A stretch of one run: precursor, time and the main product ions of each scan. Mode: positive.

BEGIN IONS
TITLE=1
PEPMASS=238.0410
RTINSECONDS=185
77.0364 120
77.0424 224
78.0423 54
83.0855 41
95.0650 76
100.1146 42
105.0343 999
106.0330 63
108.0821 44
109.0801 73
110.0792 81
121.0736 85
123.1104 47
129.1109 57
130.0591 55
134.0875 46
136.0747 52
137.1044 44
138.0695 42
138.0827 42
139.0362 41
139.0782 44
139.0887 43
140.0689 59
146.0991 46
149.0673 67
151.0929 51
166.0767 58
166.1430 53
176.0629 65
176.1451 44
179.0365 52
220.0700 42
220.1247 60
221.1175 45
221.1688 44
END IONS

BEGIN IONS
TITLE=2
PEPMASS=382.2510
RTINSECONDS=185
70.0639 29
83.0847 54
95.0263 27
95.0674 27
100.1130 999
108.0857 31
110.0933 31
112.1134 59
114.0888 30
114.0958 34
118.0955 69
126.0934 38
126.1258 43
128.0768 54
128.0856 40
133.0872 40
141.1043 35
147.0873 59
204.1476 28
210.1465 34
227.1431 27
227.1762 130
230.0471 34
233.0814 33
247.0796 45
254.1454 29
255.2151 36
275.1504 29
275.9996 27
293.1582 33
294.1646 36
295.1708 32
323.1529 33
325.2172 31
352.1855 41
364.1682 30
END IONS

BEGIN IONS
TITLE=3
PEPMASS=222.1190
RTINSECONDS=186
83.0566 66
83.0647 109
95.0650 64
96.0847 103
97.0741 115
100.1087 67
106.0316 63
107.0706 129
107.0756 139
120.0788 305
120.0888 63
121.0283 64
121.0843 174
121.0919 108
122.0622 205
123.0520 123
132.0807 185
133.0854 187
133.0926 131
134.0905 163
134.1017 201
135.1023 66
140.0719 211
141.0616 365
141.0693 940
141.1021 105
147.1090 74
148.1074 77
149.0198 122
164.1075 85
165.1414 68
176.1438 999
177.1414 112
182.0301 95
204.1053 71
204.1409 194
END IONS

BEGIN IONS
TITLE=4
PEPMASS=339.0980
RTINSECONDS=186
96.0849 163
100.0683 186
100.1093 212
112.1140 466
112.1244 388
114.0930 583
124.0791 194
126.0562 167
128.0773 261
131.1224 214
145.0403 171
150.0628 194
175.0573 804
175.0658 324
180.0744 233
184.1420 354
194.0765 197
203.0470 245
205.0576 217
205.0705 999
206.0732 186
209.1684 213
210.1539 182
215.1119 194
223.1050 163
235.0805 777
240.1863 326
241.1574 377
242.1810 194
252.1631 210
268.1555 175
279.1153 346
284.1058 237
299.2127 159
323.1175 175
323.2352 163
END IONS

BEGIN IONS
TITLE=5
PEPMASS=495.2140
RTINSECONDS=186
156.0956 22
215.1559 44
284.1620 25
315.1722 327
316.1675 23
322.8528 29
352.2020 22
423.3098 21
477.2251 999
478.2277 201
END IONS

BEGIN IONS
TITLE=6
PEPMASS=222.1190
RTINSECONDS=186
81.0446 93
81.0609 55
92.0573 65
95.0577 49
95.0653 155
96.0789 80
100.1136 116
107.0730 51
108.0815 60
118.0649 56
120.0476 88
121.0380 79
121.0912 92
122.0669 107
123.0454 79
123.0529 180
123.0981 53
132.0801 339
133.0877 438
134.0958 285
135.1045 79
135.1119 78
136.0909 68
136.1131 57
138.0963 76
140.0708 99
141.0657 999
148.1094 65
149.0204 76
149.0282 128
162.1024 49
164.1059 57
176.1443 503
176.1543 105
178.0866 64
204.1402 299
END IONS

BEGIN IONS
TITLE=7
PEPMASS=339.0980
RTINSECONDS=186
82.0673 143
100.1113 381
100.1181 658
106.0672 203
110.0656 143
112.1153 398
114.0926 999
124.0798 150
127.0805 157
128.0761 220
131.1188 143
138.0553 154
165.0989 224
175.0578 692
190.0643 143
195.0446 143
205.0625 360
205.0741 562
209.1745 255
210.1522 143
219.1461 231
219.1580 291
223.1442 265
224.1273 685
235.0762 332
241.1550 688
243.1411 150
254.1118 171
265.0844 423
279.1077 164
305.2347 182
309.1327 245
322.0985 178
322.1701 189
322.1839 187
322.2470 167
END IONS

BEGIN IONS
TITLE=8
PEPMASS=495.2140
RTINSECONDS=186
251.1020 21
315.1712 234
316.1790 60
477.2232 999
478.2159 70
478.2360 172
END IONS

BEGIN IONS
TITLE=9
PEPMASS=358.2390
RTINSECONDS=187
96.0809 40
97.0654 23
100.0729 45
100.0807 127
100.1125 310
101.1177 26
111.0482 21
114.0926 999
115.0950 47
128.0701 39
131.1180 26
132.1067 34
176.0788 31
196.1683 25
197.1729 21
206.1181 24
209.1669 216
210.1498 37
213.1966 58
214.1466 67
226.1907 42
227.1732 111
227.1850 66
228.1659 111
229.1661 20
242.1385 22
242.1599 21
245.1846 58
245.1965 54
247.1452 25
322.2421 23
323.2559 21
340.1860 26
340.2588 91
340.2759 35
342.1977 30
END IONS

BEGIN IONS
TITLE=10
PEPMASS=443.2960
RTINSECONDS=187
86.0637 290
93.0750 266
111.0434 233
114.0909 967
114.0976 384
115.0922 247
128.0759 343
140.0681 209
146.1043 443
176.0702 219
186.1114 285
200.1279 304
209.1670 598
210.0789 290
211.0905 276
213.1876 236
213.1983 639
221.1471 247
226.9286 371
227.1776 999
229.1044 214
241.1581 699
242.1461 776
299.2017 362
314.1451 236
337.2224 214
340.2635 279
354.2450 306
371.2698 243
386.3173 224
420.1515 252
425.2222 476
425.2515 276
425.3030 406
425.3204 362
426.2246 233
END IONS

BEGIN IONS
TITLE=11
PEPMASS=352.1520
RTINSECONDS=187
96.0846 522
97.0651 295
100.1209 378
112.0779 326
112.1103 535
113.0955 386
124.0798 719
125.0747 356
126.0960 860
126.1001 333
136.0747 590
155.1034 333
184.1266 310
197.1712 348
206.1169 439
208.0949 359
210.1490 462
224.1381 295
226.0838 303
235.1506 500
238.1564 371
253.0721 361
253.0811 297
253.1621 507
264.1192 303
280.1874 363
281.1440 999
281.1615 482
283.1258 356
292.1578 454
293.1486 716
293.1678 310
307.1801 333
316.2251 295
322.1715 367
334.1693 628
END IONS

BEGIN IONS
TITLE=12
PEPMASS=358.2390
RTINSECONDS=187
96.0807 21
100.0745 91
100.1117 356
112.1124 40
114.0925 999
115.0961 82
196.1687 36
206.1225 21
209.1655 399
210.1509 36
210.1679 47
213.1967 79
214.1460 96
224.1364 22
226.1908 24
227.1784 165
228.1600 77
228.1735 46
242.1366 26
245.1904 74
322.2520 60
323.2623 33
340.2548 66
340.2684 45
341.2470 95
341.2662 23
END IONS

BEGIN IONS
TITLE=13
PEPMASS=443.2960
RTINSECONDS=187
100.1147 543
112.1106 301
114.0913 965
130.0474 202
152.0735 237
200.0931 262
200.1264 329
209.1653 277
210.0850 237
210.1307 277
210.1465 364
213.1045 289
213.2001 237
216.1192 208
217.1563 227
224.1276 763
227.1730 999
241.0938 232
241.1576 921
244.0933 202
246.1336 202
248.1974 381
255.1015 347
287.1185 439
312.2332 225
313.0989 225
316.8330 289
317.2376 202
327.2484 266
330.2343 311
341.2687 347
357.1717 335
399.2205 225
421.9238 220
426.1945 291
426.3064 330
END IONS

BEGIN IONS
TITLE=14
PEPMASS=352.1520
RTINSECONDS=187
69.0519 152
100.1124 143
112.1218 126
114.0892 120
114.0979 179
119.0906 120
124.0655 135
124.0749 366
127.0447 140
160.0805 123
162.1318 123
176.1515 129
177.0184 161
194.0839 105
221.1110 100
224.1302 304
225.1270 202
233.1256 105
236.0847 111
236.1431 135
237.0423 105
251.1615 176
252.0863 179
253.0505 111
253.0836 108
253.1077 117
256.8771 105
264.1301 111
266.1837 108
270.1035 173
281.1347 189
281.1573 520
293.1410 588
293.1560 999
294.1550 147
335.1653 138
END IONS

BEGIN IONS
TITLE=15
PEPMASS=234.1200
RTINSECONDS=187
82.0315 92
83.0902 275
95.0668 123
95.0898 83
97.0796 150
101.0338 73
104.0558 88
105.0729 98
106.0659 134
107.0658 179
107.0744 138
108.0451 108
108.0771 173
114.0875 100
117.0585 86
129.0695 92
132.0784 81
134.0590 119
135.0534 209
135.1005 131
136.1119 79
146.0782 81
147.0440 88
152.0693 999
152.0765 471
153.0647 73
153.0729 117
154.0932 142
158.0926 175
158.1011 81
159.0996 299
159.1118 506
160.1099 225
188.1432 697
216.1469 104
217.1329 84
END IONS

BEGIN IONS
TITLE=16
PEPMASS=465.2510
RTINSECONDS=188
220.1183 26
261.1278 29
280.1342 24
301.0515 21
321.0582 21
337.1322 37
375.2518 36
393.2490 999
394.2538 197
405.2408 96
405.2570 99
405.2811 28
420.2130 28
420.2711 32
431.0160 23
448.2327 24
448.2573 28
END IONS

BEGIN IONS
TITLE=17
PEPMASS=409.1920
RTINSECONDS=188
70.0638 325
80.0544 404
108.0826 415
114.0870 438
120.0814 584
122.0257 797
123.0405 516
126.0906 337
128.0480 494
130.1643 999
131.1580 449
140.0354 325
151.1281 415
158.0974 420
197.0427 426
205.1492 584
207.1869 875
208.1485 325
209.1626 325
224.1323 303
237.1203 819
238.1156 325
246.1552 370
266.1819 505
302.1363 370
308.2027 382
318.1943 325
329.2310 303
364.2150 449
379.2897 460
380.2176 797
381.2940 898
391.2440 449
392.1713 404
392.2321 617
409.1887 802
END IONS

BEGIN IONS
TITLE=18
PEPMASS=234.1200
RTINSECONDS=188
80.0528 44
91.0587 57
100.1140 74
106.0618 46
106.0696 108
107.0602 130
107.0740 51
108.0411 34
120.0814 47
121.0948 54
123.0491 35
124.0838 37
132.0826 45
134.0596 59
134.0977 63
135.0572 63
135.0666 59
147.0712 52
148.1116 32
148.1262 60
152.0719 999
153.0732 114
158.0971 42
159.1001 174
159.1107 41
160.1099 94
172.1190 37
173.1186 42
174.1265 46
185.1718 77
186.1310 48
188.1446 197
188.1553 129
196.1675 39
198.1276 45
205.1103 31
END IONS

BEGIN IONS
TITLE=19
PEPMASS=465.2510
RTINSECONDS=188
282.1048 20
304.1336 25
304.1654 23
328.0934 39
391.2187 30
393.2483 999
394.2225 29
394.2480 200
395.2982 29
405.2462 359
405.2628 107
406.2517 46
447.2721 20
END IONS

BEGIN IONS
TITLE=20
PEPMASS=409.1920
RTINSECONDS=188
99.0388 433
116.0785 391
122.0207 355
130.1599 517
139.0878 355
164.0741 522
179.0818 999
189.1208 322
198.1309 732
207.0640 422
220.1154 477
230.0170 511
231.1010 344
237.1156 477
245.1680 455
253.1180 333
256.1558 511
266.1886 389
267.1831 333
269.0200 466
278.1129 366
279.1367 693
312.1573 477
319.2094 866
327.1188 411
329.1518 755
338.1696 355
347.2007 422
349.1687 500
353.1842 333
354.1544 766
355.2377 389
359.6550 389
391.1751 600
392.2071 411
392.2312 433
END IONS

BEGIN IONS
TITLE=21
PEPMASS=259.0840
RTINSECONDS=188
82.0708 78
84.0432 105
84.0474 295
95.0514 78
96.0819 105
103.0222 81
107.0856 191
110.0687 137
112.1103 106
112.1186 373
113.0644 272
114.0897 193
115.0935 115
118.0713 75
120.0795 102
121.0870 72
130.0927 105
134.0905 75
143.1003 258
160.1003 137
161.0466 89
166.0485 81
177.0399 135
178.0930 265
182.0866 86
183.0894 72
184.1350 105
200.1129 115
201.0807 183
204.1259 75
210.1533 392
213.1249 75
216.1098 81
242.1019 99
242.1754 999
244.1244 121
END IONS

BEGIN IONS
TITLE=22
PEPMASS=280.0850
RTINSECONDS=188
72.0452 89
82.0279 73
82.0696 84
100.0400 999
108.0818 87
123.0398 117
123.0456 235
126.0778 73
133.0852 75
135.1105 75
140.0752 153
148.0781 84
164.1223 91
165.0641 83
166.0925 98
171.1233 125
177.1294 96
182.0838 393
182.0906 135
182.1165 196
190.1327 145
190.1575 96
190.1654 102
198.0898 84
198.1181 141
199.1075 116
201.0340 86
201.0556 107
202.0459 136
202.0535 451
234.1474 109
238.1006 98
245.1652 75
262.1476 73
263.1437 95
263.1795 93
END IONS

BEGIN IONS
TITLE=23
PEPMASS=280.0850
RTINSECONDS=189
58.0662 58
72.0437 52
83.0888 109
84.0803 45
84.0905 46
95.0584 45
98.1019 72
100.0393 999
101.0436 54
105.0360 50
112.0935 45
123.0432 251
123.0507 209
132.0827 47
134.0999 59
137.1071 46
140.0772 101
165.1514 97
181.0963 70
182.0769 253
182.0864 321
182.1225 334
190.1581 84
190.1671 83
190.1751 58
198.1227 47
199.0732 81
199.1053 77
199.1148 52
201.0467 49
201.0571 87
202.0512 405
218.1657 47
262.0414 46
262.1462 175
263.1393 56
END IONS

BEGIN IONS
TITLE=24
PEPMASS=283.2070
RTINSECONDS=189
83.0854 55
89.0601 22
100.1126 102
112.1123 999
113.1164 45
140.1443 108
172.1344 59
184.1327 20
END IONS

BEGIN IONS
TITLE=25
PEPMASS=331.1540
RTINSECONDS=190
87.1044 128
90.0543 166
112.1086 253
112.1145 229
114.0917 999
114.0991 531
115.0949 181
116.0959 169
120.0850 160
126.0939 193
149.0213 238
161.1278 128
168.1009 490
168.1157 149
169.0770 193
171.0085 223
180.1205 163
181.1326 125
182.0842 214
186.0905 157
186.1141 934
195.0948 205
199.0850 119
216.1460 134
219.1319 193
220.1787 125
221.1378 247
224.1596 321
239.1282 163
242.0944 122
249.0979 178
249.1234 172
285.2183 137
298.7085 157
314.1395 205
316.0837 134
END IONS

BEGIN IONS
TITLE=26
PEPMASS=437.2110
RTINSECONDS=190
100.0759 57
100.1109 73
114.0904 55
131.0742 41
133.0710 61
178.9022 42
203.0311 47
204.1317 72
219.0981 44
228.1093 63
242.1649 53
248.1437 61
262.1157 55
265.0837 56
278.0764 44
280.1541 187
280.1671 999
281.1399 149
281.1682 49
282.1482 80
292.0758 60
292.1631 894
293.1455 109
293.1721 200
306.1939 42
341.2415 41
366.1950 69
378.1908 42
378.2099 41
391.2099 53
392.1748 52
392.2210 47
394.2370 60
419.1506 42
419.2109 47
419.2262 92
END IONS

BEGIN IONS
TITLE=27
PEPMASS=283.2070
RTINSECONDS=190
83.0859 75
100.1125 112
112.1124 999
113.1158 49
140.1432 103
172.1330 72
184.1357 29
END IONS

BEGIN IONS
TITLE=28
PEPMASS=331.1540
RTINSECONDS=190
83.0846 145
90.0537 172
110.0613 186
112.1080 148
113.1142 155
114.0892 999
114.0944 310
124.0784 165
127.0925 233
128.1040 175
132.0891 277
134.1024 165
141.1135 199
144.1039 142
166.0956 135
166.1181 209
168.1011 206
168.1100 375
180.0994 179
186.1084 648
186.1265 145
199.0555 145
204.1032 152
214.0875 138
214.1436 132
221.1416 132
226.0993 148
228.1775 152
231.8692 186
233.1376 175
249.1224 280
249.1309 179
257.0500 142
258.0120 216
272.1733 145
286.1361 138
END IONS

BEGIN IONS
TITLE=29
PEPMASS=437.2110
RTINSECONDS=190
97.0767 34
107.0598 40
109.0815 32
112.1140 111
114.0911 66
122.0266 81
124.0774 60
126.0592 49
128.0419 38
158.0656 33
179.0803 39
183.1123 41
221.0891 40
225.0356 38
243.1733 58
247.1567 65
249.0625 32
257.0674 37
280.1599 178
280.1691 544
281.1610 122
292.1660 999
293.1770 78
293.2328 36
306.1116 39
321.1447 38
361.2172 38
366.1977 38
366.2398 68
378.2007 36
382.1530 36
390.2584 44
392.1476 68
392.2275 39
393.1924 61
408.2819 37
END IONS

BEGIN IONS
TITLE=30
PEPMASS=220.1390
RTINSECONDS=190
80.0526 35
81.0499 22
83.0852 26
110.0669 27
120.0804 63
121.0447 32
121.0795 56
122.0605 58
123.0670 269
123.0744 141
138.0609 53
138.0929 999
139.0914 51
139.1005 64
146.0988 57
179.0331 40
220.1369 29
END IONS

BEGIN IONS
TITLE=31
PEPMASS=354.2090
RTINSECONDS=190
96.0795 73
96.0869 37
100.1100 38
112.1116 139
114.0911 999
115.1022 50
126.0884 34
126.0936 37
126.1311 31
131.1152 69
131.1283 41
133.0623 44
143.0468 31
149.0993 32
190.0531 31
206.1154 69
209.1596 48
210.1470 58
212.0816 31
227.1453 52
227.1660 42
227.1784 149
228.1587 37
228.1782 65
233.0713 55
235.1074 55
238.0897 31
255.1429 45
266.1571 36
272.1065 35
283.1682 37
295.0972 33
305.1238 31
306.1430 54
314.1714 53
336.2320 34
END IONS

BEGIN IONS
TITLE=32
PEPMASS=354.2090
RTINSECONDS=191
96.0777 106
96.0831 166
98.0592 104
100.0728 83
100.1133 172
111.0508 138
112.1070 85
112.1129 349
114.0888 999
114.0980 611
119.0516 100
128.1109 108
131.1154 83
134.1005 83
143.0777 89
165.0903 83
165.1419 83
178.0914 120
180.1249 94
182.1585 104
195.0847 116
197.1270 98
210.1538 145
223.1457 100
226.1923 89
227.1720 127
227.1789 353
228.1847 85
230.2000 89
252.1617 88
285.0250 133
293.1496 254
293.1635 135
295.1955 87
296.1970 106
339.0627 118
END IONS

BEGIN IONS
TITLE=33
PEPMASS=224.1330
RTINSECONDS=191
79.0533 416
79.0602 140
93.0480 106
94.0640 87
94.0748 93
96.0472 82
96.0829 188
97.0811 99
97.9655 74
100.0833 84
114.0600 82
122.0655 203
124.0392 839
124.8972 152
125.0577 197
128.0605 107
128.0673 121
135.0676 139
141.0679 120
141.0778 82
143.0788 405
143.0851 999
153.0707 322
154.0764 218
157.0642 92
165.0820 95
178.0837 435
178.1263 89
181.0659 434
182.0772 204
183.0361 87
192.0557 101
206.0632 98
207.0831 89
207.0924 91
210.0677 89
END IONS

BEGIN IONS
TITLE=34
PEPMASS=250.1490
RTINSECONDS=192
70.0672 208
81.0720 107
83.0911 107
91.0540 999
91.0622 181
92.0628 110
105.0413 135
106.0293 90
107.0619 103
108.0765 176
109.0565 116
109.0724 133
121.0734 77
123.0608 216
126.1378 105
130.0671 77
132.0518 92
133.0610 274
135.0470 103
149.9031 81
150.0596 84
151.0456 124
158.1167 126
162.1307 158
163.0097 94
165.1436 98
168.0646 106
168.1062 154
168.9175 133
169.0674 126
169.0985 233
191.0679 101
192.0445 96
205.0622 160
205.1459 77
208.1035 81
END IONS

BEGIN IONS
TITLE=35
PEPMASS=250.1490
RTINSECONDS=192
91.0533 999
91.0600 410
98.0615 72
98.0962 119
100.0499 202
106.0267 130
106.0339 121
107.0472 189
107.0909 70
108.0660 72
108.0863 86
110.0715 165
112.0748 84
121.0917 80
123.0570 147
123.0940 270
145.0915 84
150.0435 142
151.0507 195
151.0819 163
158.1176 191
168.0639 142
168.0749 243
169.1163 95
176.0822 123
176.1244 242
190.1186 154
194.0174 91
194.0439 86
204.1395 79
211.0794 102
213.0973 72
222.0594 91
233.0674 102
233.1235 91
250.1487 102
END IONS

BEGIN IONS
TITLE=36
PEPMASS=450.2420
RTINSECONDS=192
84.0861 56
98.9881 27
112.1147 45
120.0853 61
144.0567 27
144.0646 24
153.0979 39
169.1077 37
177.0518 35
208.1513 24
210.1310 25
228.1339 41
241.0887 34
280.1672 34
294.1771 29
294.1910 51
299.1308 58
305.1072 27
340.2332 25
353.6564 25
354.1718 33
362.2317 43
378.1556 27
393.2096 29
393.2487 999
394.2531 140
405.2205 34
405.2492 839
406.2394 54
406.2544 92
406.2700 40
407.2536 45
407.2727 127
414.1911 25
432.2047 28
432.2435 27
END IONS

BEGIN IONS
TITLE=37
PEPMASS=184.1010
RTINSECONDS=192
55.0548 293
68.0498 105
73.9599 63
77.0416 60
83.0836 284
86.0945 66
88.0255 75
96.0580 75
98.0647 111
98.0999 153
104.0442 188
110.1049 114
112.1148 263
112.1228 182
115.0554 180
120.0872 90
121.0752 90
122.0955 60
124.0223 96
125.0052 60
127.1066 105
127.1580 66
128.0596 312
129.0498 72
130.0686 63
131.0655 87
131.0825 72
140.0511 694
156.0662 126
156.0811 188
157.0817 69
167.0604 999
169.0794 87
169.0901 78
179.1417 66
182.0913 63
END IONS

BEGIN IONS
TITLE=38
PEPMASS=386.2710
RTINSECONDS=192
100.1127 388
112.0870 144
112.1159 230
114.0938 750
126.0601 154
126.0949 231
128.1404 552
128.1487 999
129.1434 181
137.0682 155
142.1233 254
145.1415 211
145.1707 187
146.0842 231
149.0296 201
196.1722 191
197.1740 341
214.1472 154
225.1002 150
227.1675 204
228.1689 311
231.1204 150
241.2290 692
242.1435 237
258.2527 542
259.2599 154
261.1537 144
267.0910 174
275.1459 155
279.2211 251
282.0765 147
305.1031 177
323.1877 161
357.1603 161
368.1776 210
368.1929 287
END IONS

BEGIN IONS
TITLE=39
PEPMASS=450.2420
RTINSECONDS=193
99.0142 26
99.0585 26
137.0677 34
140.0429 34
145.0295 54
151.0904 29
151.1320 54
177.0526 33
195.1132 28
236.1116 28
253.0867 42
277.1214 43
292.1306 26
294.1795 47
301.1631 39
304.1213 30
306.1821 81
309.2022 52
321.1351 45
338.2035 26
360.1986 34
378.0999 26
393.2490 999
394.2423 113
394.2594 121
403.3005 41
404.2113 37
405.2498 722
406.2523 95
407.2196 34
407.2615 189
407.2827 46
409.2612 33
421.2002 59
432.1941 30
432.2986 37
END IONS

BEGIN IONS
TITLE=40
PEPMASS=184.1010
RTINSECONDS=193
55.0210 210
55.0536 51
65.0362 51
77.0400 245
79.0598 65
83.0843 229
84.9607 129
86.0977 70
91.0564 89
93.0697 105
94.0549 54
95.0121 51
95.0943 94
99.9887 75
102.0402 54
102.0577 57
106.0790 191
107.0609 65
112.1064 108
116.0573 197
119.0404 108
128.0584 78
133.0631 57
136.9891 54
138.0919 65
139.0374 67
140.0481 399
140.0571 333
141.0424 78
142.0744 121
147.9735 57
157.0762 75
167.0628 999
168.0801 54
169.0749 57
172.8748 67
END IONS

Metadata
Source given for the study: cover crops
Preparation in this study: Root exudates analyzed by UPLC coupled to Xevo G2-XS Q-TOF mass spectrometer in fast DDA mode.
Material: root exudate
Study: CoverCrop RootExudates LCMS/MS DDA
